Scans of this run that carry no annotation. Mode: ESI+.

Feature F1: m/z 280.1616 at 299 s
(84.0833 33) | (166.9972 31) | (175.0038 45) | (175.0277 33) | (176.8948 29) | (182.9332 52) |
(190.9386 27) | (194.8582 63) | (198.9298 48) | (212.9458 136) | (216.8895 40) | (216.9366 95) |
(219.8691 34) | (227.8657 40) | (230.9059 69) | (230.9561 171) | (242.8714 42) | (244.8858 73) |
(248.8219 31) | (254.8852 35) | (263.0124 33) | (280.1621 999)

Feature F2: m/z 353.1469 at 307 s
(82.9810 34) | (115.0070 43) | (171.0322 33) | (173.0463 266) | (201.0427 33) | (219.0525 999) |
(248.8219 47) | (248.8759 40) | (249.0964 38) | (298.8882 34) | (302.8836 36) | (307.1434 144) |
(307.8322 31) | (316.8997 36) | (320.9001 32)

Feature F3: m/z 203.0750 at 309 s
(90.9026 69) | (99.0291 401) | (102.9944 68) | (115.0058 74) | (120.9519 65) | (122.9684 360) |
(127.0002 74) | (128.9852 99) | (134.9425 58) | (136.9842 184) | (138.9265 55) | (138.9630 310) |
(148.9908 126) | (152.8999 53) | (152.9789 999) | (157.0681 117) | (159.9141 70) | (166.9963 373) |
(170.9883 83) | (184.9564 66) | (185.0000 109) | (203.0755 211)

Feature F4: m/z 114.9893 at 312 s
(52.9926 31) | (55.0533 49) | (56.9644 469) | (58.9527 999) | (60.9485 85) | (68.9826 709) |
(70.9778 216) | (73.0631 68) | (82.9425 273) | (84.9565 349) | (84.9957 82) | (86.9364 170) |
(86.9528 242) | (97.0657 149)

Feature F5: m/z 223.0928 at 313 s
(60.0784 351) | (84.9595 290) | (85.0270 231) | (96.0392 185) | (118.9993 190) | (136.9350 310) |
(144.9295 772) | (144.9592 246) | (158.9250 382) | (159.0207 397) | (160.9619 233) | (160.9884 258) |
(172.9338 999) | (173.9329 705) | (177.0268 452) | (177.0635 190) | (178.1547 337) | (189.9077 157) |
(190.8737 234) | (199.8811 825) | (205.0945 312) | (223.0928 547)

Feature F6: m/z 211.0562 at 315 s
(55.0160 203) | (80.9442 84) | (84.9594 670) | (88.9518 117) | (92.0606 379) | (125.0240 84) |
(133.0280 133) | (145.0710 123) | (147.9618 230) | (164.9699 157) | (166.9374 79) | (171.0312 172) |
(174.9703 81) | (174.9962 148) | (178.9243 130) | (178.9731 266) | (179.0140 157) | (180.8615 106) |
(192.9371 290) | (192.9882 192) | (193.0418 160) | (211.0578 999)

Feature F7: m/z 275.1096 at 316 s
(84.9582 118) | (119.0865 112) | (141.0200 108) | (152.9763 102) | (175.9199 87) | (178.8756 54) |
(182.9218 89) | (187.0587 55) | (204.8766 75) | (215.9180 74) | (224.9079 64) | (224.9259 58) |
(225.8670 63) | (226.9538 125) | (230.0434 71) | (231.0812 82) | (238.9176 106) | (238.9615 52) |
(243.0186 61) | (256.8882 65) | (256.9215 108) | (275.1089 999)

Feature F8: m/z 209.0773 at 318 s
(56.9648 582) | (70.9789 596) | (74.9283 395) | (80.9472 241) | (83.0483 352) | (84.9580 460) |
(100.9928 238) | (112.9911 999) | (115.0165 384) | (122.0860 470) | (128.9395 234) | (128.9664 568) |
(147.0168 269) | (162.9611 738) | (164.8927 624) | (171.0309 297) | (172.9333 545) | (173.0460 449) |
(173.9098 533) | (176.9612 416) | (190.9473 530) | (209.0747 500)

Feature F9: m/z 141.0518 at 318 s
(74.9264 373) | (76.9288 564) | (76.9968 526) | (77.0242 40) | (79.0119 999) | (82.9437 81) |
(89.0153 334) | (90.9775 280) | (91.0187 185) | (94.9999 88) | (116.9309 48) | (117.1198 100) |
(122.9089 159) | (122.9415 448) | (123.0477 55) | (128.9849 204) | (135.9394 35)

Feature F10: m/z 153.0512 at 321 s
(59.0037 478) | (72.9839 759) | (73.0154 41) | (80.9900 79) | (84.9590 362) | (84.9773 61) |
(88.9500 658) | (89.9968 391) | (93.0326 233) | (104.9552 449) | (105.0077 206) | (121.0035 621) |
(122.9690 999) | (134.9364 136) | (135.0149 622) | (136.0377 354)

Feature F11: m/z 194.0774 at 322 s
(84.9568 121) | (113.9811 18) | (124.0558 16) | (130.9582 70) | (135.0410 100) | (147.9760 110) |
(149.0113 161) | (161.9290 16) | (161.9728 102) | (162.0261 46) | (162.9475 131) | (166.9563 136) |
(175.9184 52) | (176.0336 36) | (176.0703 31) | (190.0608 13) | (194.0787 999)

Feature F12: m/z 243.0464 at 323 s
(80.9471 316) | (84.9604 435) | (109.9930 687) | (117.8392 316) | (120.9893 558) | (136.9300 367) |
(139.0059 916) | (155.0771 413) | (157.0183 469) | (170.1002 649) | (180.9121 263) | (190.9136 431) |
(192.9371 416) | (196.8727 999) | (196.9129 777) | (196.9499 447) | (205.8816 372) | (206.9266 298) |
(206.9899 351) | (210.9079 486) | (224.9209 278) | (243.0445 342)

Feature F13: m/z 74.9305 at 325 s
(50.9720 7) | (56.9631 57) | (65.9529 47) | (74.9299 999)

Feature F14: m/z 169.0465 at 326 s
(60.9876 255) | (74.9318 51) | (76.9251 149) | (79.0516 92) | (80.9886 71) | (80.9999 62) |
(88.9985 170) | (96.9959 146) | (103.0140 42) | (104.9268 118) | (107.0336 31) | (108.9658 47) |
(118.9206 422) | (119.0090 567) | (122.9756 81) | (133.0200 243) | (136.9302 999) | (151.0035 112)

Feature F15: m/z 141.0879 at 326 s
(58.9687 279) | (59.0059 612) | (59.0358 47) | (76.9276 999) | (76.9974 258) | (79.0110 240) |
(80.9463 173) | (90.9782 159) | (96.9240 406) | (96.9444 52) | (96.9609 192) | (106.9438 88) |
(107.0078 254) | (108.9742 160) | (109.0217 632) | (110.0105 50) | (112.9185 245) | (122.9128 631) |
(122.9446 330) | (122.9760 225) | (122.9914 245) | (134.9404 190)

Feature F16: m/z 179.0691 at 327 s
(60.9485 140) | (73.0037 277) | (83.0074 261) | (84.9600 517) | (88.9512 688) | (88.9659 341) |
(101.0097 503) | (101.9572 210) | (102.9696 276) | (104.9590 307) | (116.9957 741) | (117.0303 822) |
(119.0091 222) | (128.9613 177) | (131.0068 993) | (132.9806 181) | (143.0390 999) | (146.9606 491) |
(147.0037 496) | (160.9847 460) | (161.0154 414) | (161.9356 234)

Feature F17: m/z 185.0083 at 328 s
(70.9966 201) | (102.9443 99) | (110.0057 39) | (120.9513 762) | (120.9940 271) | (122.9678 640) |
(123.0116 999) | (130.9583 121) | (135.0189 129) | (135.9151 50) | (136.9834 842) | (138.9351 168) |
(149.0611 37) | (152.9777 433) | (153.0301 87) | (154.9489 197) | (166.9334 118) | (166.9968 346) |
(167.1023 145) | (172.9887 107) | (174.8741 160) | (180.9051 60)

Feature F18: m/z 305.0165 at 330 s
(80.9491 93) | (84.9947 139) | (98.9755 315) | (124.9897 303) | (155.0006 999) | (157.0776 136) |
(169.0128 101) | (171.0287 128) | (173.0106 145) | (197.0109 247) | (198.8921 109) | (205.0233 101) |
(213.0092 115) | (236.8879 107) | (240.8767 192) | (244.9856 82) | (250.9040 115) | (254.8982 98) |
(261.1281 183) | (269.1649 213) | (273.0949 176) | (287.1268 321)

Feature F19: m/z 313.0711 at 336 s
(134.9125 45) | (189.0417 114) | (197.0103 42) | (233.0680 441) | (248.9415 55) | (276.9027 37) |
(277.0953 999) | (278.0991 83)

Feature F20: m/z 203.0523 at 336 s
(56.9637 149) | (59.0058 105) | (68.9971 170) | (70.9937 136) | (100.9891 262) | (111.0062 615) |
(115.0090 102) | (122.9710 354) | (127.9585 144) | (129.0244 67) | (134.9428 129) | (136.9844 87) |
(138.9626 356) | (139.0008 999) | (144.9274 54) | (152.9466 190) | (152.9783 409) | (166.9931 143) |
(167.1578 59) | (170.9937 78) | (171.0302 52) | (185.0090 105)

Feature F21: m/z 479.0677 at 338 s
(169.0157 512) | (181.0486 124) | (184.0095 211) | (197.0105 658) | (201.0385 208) | (215.0218 374) |
(243.0448 142) | (250.1376 123) | (259.0105 999) | (281.0287 197) | (309.0228 575) | (309.9435 232) |
(314.0610 115) | (327.0745 355) | (329.0522 153) | (345.0094 415) | (345.8957 164) | (357.0480 252) |
(373.0049 182) | (382.9619 185) | (405.4577 348) | (443.9953 117)

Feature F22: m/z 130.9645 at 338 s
(57.0677 62) | (74.0947 75) | (84.9587 999) | (102.9973 58) | (108.9585 98) | (121.0049 41) |
(130.9658 428)

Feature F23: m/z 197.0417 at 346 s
(83.0197 204) | (98.9829 101) | (123.0412 82) | (132.8855 54) | (146.9601 87) | (151.9825 198) |
(152.0033 35) | (160.9921 95) | (164.9142 153) | (164.9291 281) | (164.9724 118) | (165.0480 29) |
(171.9271 219) | (171.9768 22) | (178.8807 81) | (178.9500 316) | (179.0329 137) | (179.0633 211) |
(179.1689 24) | (197.0422 999)

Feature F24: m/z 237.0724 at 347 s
(74.9282 146) | (84.0827 159) | (84.9600 999) | (92.9755 164) | (121.1595 226) | (125.0276 678) |
(128.9463 325) | (130.8876 458) | (135.0621 170) | (138.9958 581) | (149.0824 804) | (160.9006 778) |
(172.9311 335) | (180.9456 153) | (184.8283 203) | (186.8233 472) | (189.9124 129) | (190.9394 912) |
(195.0301 782) | (200.9255 507) | (205.9303 165) | (218.9305 160)

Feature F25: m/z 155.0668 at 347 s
(58.0660 115) | (58.9507 128) | (64.9977 176) | (76.9960 186) | (81.0683 75) | (84.9560 46) |
(88.9513 98) | (90.9031 370) | (90.9784 137) | (92.9943 141) | (95.0079 999) | (97.0620 133) |
(106.9506 103) | (109.0104 67) | (122.9275 178) | (123.0048 67) | (124.9626 142) | (135.0213 123) |
(136.9302 143)

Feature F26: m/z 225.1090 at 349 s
(76.9602 14) | (93.0560 28) | (171.0341 50) | (192.9126 10) | (192.9386 174) | (193.0312 19) |
(193.8956 60) | (198.0285 8) | (206.8807 69) | (206.9128 86) | (206.9745 50) | (207.0191 46) |
(207.0519 17) | (207.0973 18) | (216.8992 30) | (217.8828 37) | (225.1078 999)

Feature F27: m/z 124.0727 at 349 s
(56.9628 259) | (58.9536 609) | (59.9536 787) | (60.9492 729) | (63.9416 757) | (74.9296 554) |
(75.0012 713) | (81.0570 667) | (81.1057 30) | (89.9673 999) | (91.9013 676) | (91.9791 400) |
(92.9041 528) | (92.9770 401) | (93.0102 299) | (116.9307 426)

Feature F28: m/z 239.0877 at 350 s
(84.9584 441) | (97.0453 267) | (118.9849 218) | (134.9406 134) | (143.0404 827) | (145.9623 170) |
(153.0236 230) | (160.9370 320) | (162.9416 150) | (164.1036 236) | (174.9317 205) | (174.9463 172) |
(178.0869 119) | (179.0196 237) | (182.1677 163) | (182.9716 214) | (188.9059 146) | (188.9417 159) |
(189.8942 199) | (202.9890 275) | (207.9312 236) | (239.0909 999)

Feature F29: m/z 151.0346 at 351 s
(71.9857 30) | (75.0006 97) | (82.9471 44) | (84.9562 69) | (86.9587 186) | (88.9623 120) |
(88.9984 112) | (101.0070 217) | (102.9615 102) | (103.0139 999) | (119.0098 180) | (122.9443 61) |
(131.0029 41) | (133.0256 306) | (134.0275 89) | (148.9522 39) | (151.0336 90)

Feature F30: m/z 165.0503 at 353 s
(56.9412 594) | (60.9832 97) | (68.9814 276) | (74.9484 92) | (84.9585 113) | (86.9520 884) |
(88.9682 999) | (88.9959 174) | (100.9328 553) | (102.9660 94) | (103.0142 611) | (104.9881 145) |
(110.9710 199) | (116.9919 407) | (117.0291 510) | (132.9884 253) | (133.0237 89) | (146.9312 78) |
(146.9568 263) | (147.0034 324) | (155.9042 122) | (161.9173 118)

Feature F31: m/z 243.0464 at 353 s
(84.9595 274) | (86.0940 269) | (97.0980 269) | (152.1399 185) | (160.9931 262) | (178.8980 193) |
(180.9277 149) | (190.0369 45) | (196.9998 321) | (197.0467 68) | (206.9234 270) | (210.9727 439) |
(224.9111 999) | (226.8945 99) | (243.0441 540)

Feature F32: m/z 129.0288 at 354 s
(70.9966 25) | (76.9987 13) | (79.0136 34) | (84.9575 70) | (97.0044 105) | (100.9308 150) |
(109.0233 73) | (129.0291 999)

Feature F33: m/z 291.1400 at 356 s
(68.9956 131) | (84.9566 246) | (98.9863 80) | (148.0552 123) | (150.9684 94) | (177.8882 123) |
(181.9618 77) | (186.9095 72) | (189.0386 88) | (194.8767 65) | (212.8964 73) | (213.8903 131) |
(220.8922 67) | (227.0228 150) | (229.8965 78) | (240.8819 134) | (254.9164 65) | (255.0051 81) |
(255.9590 65) | (259.1150 999) | (260.1133 145) | (291.1383 315)

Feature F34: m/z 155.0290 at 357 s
(84.9579 32) | (90.9033 84) | (95.0074 52) | (95.0824 49) | (106.9394 32) | (122.9286 242) |
(123.0028 999) | (127.0047 65) | (136.9314 164) | (136.9456 83) | (137.0197 121) | (137.0975 43) |
(139.0129 33) | (145.9482 38) | (155.0292 503)

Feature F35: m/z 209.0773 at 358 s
(80.9454 58) | (84.9415 79) | (84.9606 264) | (128.1036 57) | (133.0013 63) | (144.9248 86) |
(147.0235 53) | (149.0012 118) | (160.9063 58) | (162.9738 130) | (165.0213 59) | (172.9330 120) |
(172.9539 60) | (176.9577 67) | (190.9626 83) | (190.9792 128) | (191.0635 54) | (191.9882 103) |
(194.1352 72) | (202.9635 64) | (204.0004 62) | (209.0783 999)

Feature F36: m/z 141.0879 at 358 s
(68.9661 183) | (76.9278 226) | (76.9972 542) | (77.0145 78) | (79.0131 516) | (91.9122 67) |
(97.0489 215) | (109.0223 999) | (112.9778 76) | (122.9452 343) | (126.0262 310)

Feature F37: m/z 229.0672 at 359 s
(74.0618 82) | (123.1180 41) | (128.0706 27) | (136.0934 10) | (180.9439 26) | (188.7837 30) |
(195.8631 21) | (196.8607 22) | (196.9259 102) | (196.9607 53) | (196.9963 32) | (202.9165 28) |
(210.9123 39) | (210.9341 72) | (210.9476 51) | (210.9987 242) | (211.0934 53) | (212.9193 42) |
(219.8180 12) | (219.9300 73) | (222.9656 30) | (229.0669 999)

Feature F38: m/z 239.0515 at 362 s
(83.0085 88) | (84.9598 554) | (118.9815 162) | (132.8813 282) | (136.9298 74) | (143.0386 243) |
(164.9180 168) | (165.8971 234) | (171.0262 281) | (174.9335 42) | (177.0916 215) | (178.9838 441) |
(179.0163 862) | (180.9042 318) | (186.8978 217) | (188.9032 225) | (202.9036 105) | (203.0280 192) |
(206.9515 438) | (209.1241 82) | (220.9646 111) | (221.0771 999)

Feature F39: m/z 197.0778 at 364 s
(137.0518 18) | (147.9765 71) | (164.9451 13) | (164.9712 132) | (165.0123 12) | (165.0494 56) |
(171.9190 51) | (171.9449 9) | (178.9662 73) | (179.0228 8) | (181.9519 7) | (181.9906 46) |
(197.0778 999)

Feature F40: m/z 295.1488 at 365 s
(81.0652 48) | (82.0636 52) | (88.0208 212) | (124.0868 45) | (142.9912 68) | (162.0384 999) |
(163.0279 49) | (164.9320 73) | (166.9997 53) | (182.0807 101) | (194.8730 37) | (212.9425 135) |
(230.8910 58) | (230.9566 39) | (244.9226 78) | (244.9706 154) | (250.1421 47) | (258.8367 34) |
(258.9462 72) | (276.8237 37) | (276.9051 138) | (285.1813 81)

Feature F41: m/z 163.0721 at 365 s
(84.9592 222) | (116.9852 336) | (117.0531 50) | (130.9646 999) | (131.9504 45) | (133.0030 32) |
(146.9545 37) | (163.0716 271)

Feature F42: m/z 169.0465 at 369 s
(57.0322 38) | (60.9378 103) | (79.0550 33) | (86.9532 54) | (88.9992 160) | (95.0062 56) |
(98.9811 192) | (103.0143 251) | (106.9541 67) | (108.9749 171) | (112.9914 33) | (116.9261 77) |
(118.9206 916) | (118.9623 51) | (119.0090 822) | (133.0230 311) | (136.9308 999) | (150.9562 84) |
(151.0241 94) | (155.0020 45)

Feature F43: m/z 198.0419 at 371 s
(84.9590 999) | (93.0686 41) | (93.9944 81) | (96.0834 53) | (122.0282 51) | (124.9359 98) |
(136.0255 82) | (143.1541 31) | (147.9582 32) | (149.1150 55) | (152.0379 271) | (198.0432 212)

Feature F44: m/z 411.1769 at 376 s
(152.9877 145) | (185.0124 571) | (185.0785 81) | (250.9219 66) | (265.1185 122) | (266.1268 87) |
(266.9222 89) | (282.8979 113) | (298.0958 999) | (298.1539 66) | (299.0956 64) | (319.8192 69) |
(329.1785 68) | (331.1232 98) | (334.8581 96) | (347.9631 71) | (358.8928 186) | (361.0236 101) |
(373.9640 105) | (379.8938 84) | (394.1218 60) | (411.1777 225)

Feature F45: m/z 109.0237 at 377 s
(76.9268 512) | (79.0134 231) | (84.0064 218) | (84.9592 118) | (87.0376 192) | (90.9792 121) |
(101.0094 133) | (104.9617 53) | (109.0242 999)

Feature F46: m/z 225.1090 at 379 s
(84.9563 21) | (88.9510 58) | (93.1123 17) | (98.9755 84) | (100.0751 46) | (114.9854 138) |
(123.0404 78) | (146.9130 83) | (147.1754 24) | (148.9470 79) | (160.9874 60) | (172.9312 236) |
(172.9874 15) | (180.8960 125) | (192.9337 116) | (195.0906 62) | (207.0137 20) | (207.0637 103) |
(207.0988 31) | (207.9660 35) | (225.1077 999)

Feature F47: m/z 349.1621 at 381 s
(55.9315 31) | (84.0409 25) | (140.0422 47) | (153.0199 27) | (178.9648 36) | (198.9398 31) |
(211.0271 25) | (231.0279 40) | (256.8099 18) | (266.9257 33) | (268.9125 35) | (269.2816 24) |
(298.9062 31) | (305.1566 135) | (312.9502 28) | (317.1353 31) | (331.1520 554) | (331.9052 21) |
(332.1649 42) | (349.1627 999)

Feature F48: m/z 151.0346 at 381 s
(74.9292 90) | (75.0011 76) | (86.9570 210) | (88.0034 56) | (88.9613 51) | (88.9982 192) |
(89.0727 59) | (90.9031 31) | (100.9505 50) | (103.0138 999) | (106.9899 94) | (118.9809 40) |
(119.0039 51) | (120.9518 35) | (121.0096 47) | (122.9492 93) | (133.0237 424) | (142.9271 44) |
(148.9566 58)

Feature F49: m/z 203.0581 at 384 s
(56.9627 60) | (74.9271 65) | (82.9796 94) | (84.9589 621) | (86.9492 71) | (100.9891 67) |
(104.9561 153) | (120.9530 76) | (122.9685 544) | (127.0033 80) | (128.9839 201) | (134.9407 194) |
(136.9809 187) | (138.9629 386) | (144.9391 108) | (145.9129 117) | (152.9793 999) | (166.9952 326) |
(170.9908 180) | (173.9282 115) | (179.9082 117) | (185.0045 167)

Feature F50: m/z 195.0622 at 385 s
(84.9576 999) | (116.9354 229) | (133.0016 199) | (142.9459 123) | (147.0183 66) | (148.9572 173) |
(149.9115 83) | (149.9306 72) | (162.9350 131) | (195.0602 312)

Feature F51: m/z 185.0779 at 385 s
(53.0374 96) | (64.9768 227) | (84.9591 350) | (106.9722 386) | (112.9901 100) | (115.9178 116) |
(120.9520 427) | (120.9756 169) | (122.9677 888) | (125.0490 209) | (134.9399 236) | (135.0194 340) |
(136.9338 106) | (136.9839 999) | (137.0372 266) | (152.9053 192) | (152.9787 371) | (154.8621 213) |
(154.9933 100) | (166.9949 717) | (167.0421 157) | (185.0769 147)

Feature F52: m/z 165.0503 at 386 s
(55.9343 122) | (56.9417 348) | (75.0005 120) | (84.9598 255) | (86.9611 252) | (87.0157 168) |
(88.9684 999) | (89.0008 144) | (100.9331 919) | (100.9899 144) | (101.0077 376) | (103.0137 786) |
(104.9910 186) | (116.9925 88) | (117.0300 205) | (118.9619 96) | (132.8997 105) | (133.0241 90) |
(135.0417 115) | (146.9568 124) | (147.0018 127) | (147.0409 110)

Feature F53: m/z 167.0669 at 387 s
(57.0701 79) | (58.9438 93) | (70.9781 163) | (74.9298 165) | (76.9509 171) | (80.9527 219) |
(84.9584 763) | (88.9529 999) | (88.9750 54) | (94.8952 83) | (95.0842 111) | (102.9388 191) |
(103.0156 354) | (104.9444 169) | (104.9618 98) | (105.0108 180) | (106.9737 253) | (108.9658 112) |
(120.9522 884) | (136.9832 266) | (138.9584 143) | (149.0250 243)

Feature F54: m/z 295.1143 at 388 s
(86.0959 75) | (114.9853 56) | (136.0739 120) | (162.0383 126) | (167.0769 63) | (179.0344 64) |
(201.9537 102) | (207.0964 196) | (212.9464 74) | (213.9541 102) | (226.9600 96) | (230.9294 92) |
(237.0763 90) | (238.9231 57) | (244.9714 136) | (249.0620 71) | (258.8714 84) | (258.8959 56) |
(258.9467 56) | (259.8644 52) | (268.9321 85) | (295.1136 999)

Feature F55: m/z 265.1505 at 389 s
(74.9311 25) | (84.9596 71) | (95.0838 31) | (98.9758 92) | (99.0440 39) | (122.0675 84) |
(124.9934 80) | (139.0040 64) | (144.9790 104) | (152.9769 28) | (185.8823 73) | (194.8740 57) |
(196.9113 31) | (201.0284 47) | (205.8883 85) | (214.9042 51) | (214.9384 34) | (216.8537 59) |
(230.0457 42) | (247.1008 29) | (248.1267 33) | (265.1515 999)

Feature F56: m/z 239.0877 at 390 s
(74.9322 107) | (84.9596 275) | (89.0512 210) | (111.9723 119) | (125.0198 570) | (146.9368 144) |
(160.9373 298) | (163.0686 196) | (166.9416 175) | (168.9565 118) | (174.9299 289) | (174.9488 162) |
(179.0597 140) | (188.9103 212) | (189.0005 443) | (192.9643 175) | (193.9300 195) | (203.0248 169) |
(206.9560 243) | (220.8580 242) | (220.9221 133) | (239.0888 999)

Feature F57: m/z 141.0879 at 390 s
(58.9681 196) | (72.0829 54) | (75.0033 404) | (76.9272 450) | (76.9961 805) | (77.0184 123) |
(78.9659 33) | (79.0137 999) | (81.9631 121) | (84.9569 472) | (92.9460 618) | (95.0063 97) |
(95.0866 357) | (95.1071 33) | (105.0014 225) | (122.9426 214)

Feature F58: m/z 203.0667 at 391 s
(56.9653 153) | (69.0304 99) | (69.0692 60) | (84.9599 381) | (96.0771 80) | (100.9906 88) |
(122.9679 199) | (126.9851 50) | (128.9814 129) | (134.9414 89) | (134.9659 120) | (136.9854 53) |
(138.9645 61) | (139.0420 44) | (140.9328 53) | (148.9597 43) | (152.9791 999) | (154.9509 91) |
(157.0540 53) | (166.9936 255) | (170.9906 81) | (184.9022 76)

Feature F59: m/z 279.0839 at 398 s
(84.0810 151) | (111.0474 140) | (124.8938 146) | (134.9614 144) | (135.9384 121) | (143.8965 161) |
(153.0040 219) | (170.9220 276) | (184.8624 186) | (192.0703 120) | (199.8568 116) | (200.9247 109) |
(214.9133 274) | (217.0221 129) | (223.0023 113) | (228.1980 157) | (228.8865 187) | (229.9174 142) |
(233.0680 205) | (261.0493 122) | (261.2048 202) | (279.0840 999)

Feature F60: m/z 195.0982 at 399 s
(84.9590 999) | (98.9800 71) | (104.9893 93) | (109.0307 143) | (116.9285 82) | (122.0682 44) |
(130.9657 53) | (134.9442 119) | (144.9667 67) | (148.9525 84) | (177.1422 73)

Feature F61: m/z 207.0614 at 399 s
(56.9629 391) | (74.9309 639) | (84.9580 957) | (91.0125 469) | (97.9348 147) | (103.0061 157) |
(124.1106 416) | (128.9857 933) | (129.0293 578) | (136.9345 546) | (139.0034 159) | (142.9517 283) |
(146.9137 144) | (156.9817 999) | (160.8928 374) | (162.9064 544) | (174.9731 571) | (178.9308 227) |
(188.9043 233) | (189.0096 232) | (196.8712 147) | (207.0591 343)

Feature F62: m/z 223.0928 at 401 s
(69.0674 337) | (76.9281 939) | (84.9579 936) | (120.9528 514) | (127.0023 473) | (136.9302 636) |
(148.9271 590) | (163.1092 266) | (165.8987 999) | (172.9318 678) | (172.9480 348) | (172.9779 255) |
(177.9505 408) | (186.9676 240) | (188.1074 371) | (190.8813 443) | (190.9469 446) | (194.8552 683) |
(204.8834 481) | (204.9504 597) | (212.9177 625) | (223.0938 618)

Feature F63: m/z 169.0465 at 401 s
(73.0106 89) | (76.9250 98) | (76.9994 41) | (78.9657 66) | (88.9987 115) | (89.9721 139) |
(90.9463 77) | (93.0322 117) | (104.9909 41) | (106.9406 43) | (108.9670 130) | (113.0572 68) |
(118.9197 999) | (119.0087 415) | (120.9795 52) | (122.9473 104) | (123.0076 42) | (133.0234 207) |
(136.9312 949) | (137.0186 115) | (138.9789 52) | (159.9382 50)

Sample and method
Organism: Mus musculus
Mass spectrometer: 6545 Q-TOF LC/MS
Preparation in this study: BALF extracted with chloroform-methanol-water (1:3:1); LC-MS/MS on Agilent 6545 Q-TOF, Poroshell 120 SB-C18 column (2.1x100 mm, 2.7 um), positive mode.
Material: bronchoalveolar lavage fluid
Extract: chloroform-methanol-water (1:3:1)
Health: ARDS model
Treatment: sham (no EV treatment)
Latitude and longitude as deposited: 40.00 N, 83.02 W
Title: Metadata upload MSV000089900 -GNPS - Untargeted metabolomics of mice BALF (treatment of ARDS with engineered EVs) (POSITIVE mode)
